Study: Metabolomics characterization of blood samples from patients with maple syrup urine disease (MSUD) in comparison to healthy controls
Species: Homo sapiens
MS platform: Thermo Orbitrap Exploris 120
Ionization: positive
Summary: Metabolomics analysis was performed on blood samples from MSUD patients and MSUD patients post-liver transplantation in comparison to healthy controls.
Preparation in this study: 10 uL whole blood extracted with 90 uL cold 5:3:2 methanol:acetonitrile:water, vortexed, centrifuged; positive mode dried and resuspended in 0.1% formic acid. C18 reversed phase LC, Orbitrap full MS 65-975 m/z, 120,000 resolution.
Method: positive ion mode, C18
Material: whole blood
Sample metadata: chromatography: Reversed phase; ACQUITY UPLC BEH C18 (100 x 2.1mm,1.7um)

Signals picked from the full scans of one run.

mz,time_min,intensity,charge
182.985,0.01,5.3e6,-
83.086,0.01,4.6e6,-
81.053,0.01,1.9e6,-
280.263,0.01,1.6e6,-
227.175,0.01,8.7e5,-
128.019,0.02,1.4e7,-
282.278,0.02,8.2e6,1
202.016,0.02,1.7e6,-
251.164,0.02,1.2e6,-
415.210,0.02,7.7e5,-
142.071,0.02,2.3e6,-
256.263,0.02,1.5e6,-
154.990,0.02,1.0e6,-
195.101,0.03,2.7e6,-
91.543,0.03,1.4e6,-
81.070,0.03,2.8e6,-
84.096,0.03,1.4e6,-
85.085,0.04,1.1e7,-
102.092,0.05,8.5e6,-
224.128,0.07,4.4e6,-
222.112,0.08,2.3e6,-
102.092,0.11,9.1e6,-
95.049,0.13,9.5e5,-
88.076,0.13,6.9e6,-
89.071,0.13,1.1e6,-
85.085,0.15,1.0e7,-
102.092,0.15,7.8e6,-
279.158,0.15,4.1e6,-
249.184,0.15,2.1e6,-
88.076,0.15,6.8e6,-
94.546,0.16,1.1e6,-
95.049,0.17,8.2e5,-
110.009,0.17,8.9e6,-
84.096,0.17,1.3e6,-
84.067,0.18,1.3e6,-
105.004,0.19,4.7e6,-
85.102,0.19,1.7e6,-
118.086,0.20,3.2e6,-
101.060,0.21,1.0e6,-
86.060,0.21,8.2e5,-
83.038,0.21,2.1e6,-
95.049,0.21,9.5e5,-
100.025,0.22,4.8e6,-
110.009,0.23,9.2e6,-
81.053,0.23,1.5e6,-
129.127,0.23,1.2e6,-
79.018,0.24,1.1e6,-
99.531,0.25,1.2e6,-
82.014,0.26,3.2e6,-
163.112,0.26,1.0e6,-
74.061,0.28,2.6e6,-
137.060,0.28,1.6e6,-
371.100,0.28,1.0e6,-
84.096,0.29,1.2e6,-
153.127,0.29,8.6e5,-
145.122,0.30,1.3e6,-
95.049,0.30,9.7e5,-
135.080,0.30,9.6e5,-
88.076,0.31,7.0e6,-
163.039,0.31,5.1e6,-
73.065,0.31,1.8e6,-
99.081,0.31,9.4e5,-
73.047,0.32,4.1e6,-
83.039,0.33,1.8e6,-
87.081,0.33,8.1e5,-
145.049,0.33,1.9e6,-
223.063,0.33,1.2e6,-
84.084,0.33,1.1e6,-
445.119,0.33,8.9e5,-
91.058,0.34,6.1e6,-
118.086,0.35,2.8e6,1
111.117,0.35,2.7e6,-
95.049,0.35,9.9e5,-
102.971,0.35,1.1e6,-
84.078,0.35,1.1e6,-
110.009,0.36,1.1e7,-
121.065,0.36,4.6e6,-
86.993,0.37,7.8e6,-
101.060,0.37,1.1e6,-
84.096,0.37,1.1e6,-
178.048,0.38,8.4e5,-
83.536,0.39,7.4e6,-
145.034,0.39,6.7e6,1
83.038,0.39,6.0e6,-
71.030,0.39,2.8e6,-
83.039,0.39,2.7e6,-
95.044,0.39,2.5e6,-
163.045,0.39,2.4e6,-
94.546,0.39,2.3e6,-
91.045,0.39,2.0e6,-
168.050,0.39,1.6e6,-
85.102,0.39,1.5e6,-
94.547,0.39,1.4e6,-
117.991,0.39,1.4e6,-
186.061,0.39,1.2e6,-
141.006,0.39,1.1e6,-
161.029,0.39,1.1e6,-
160.037,0.39,9.8e5,-
77.009,0.39,9.7e5,-
251.001,0.39,9.6e5,-
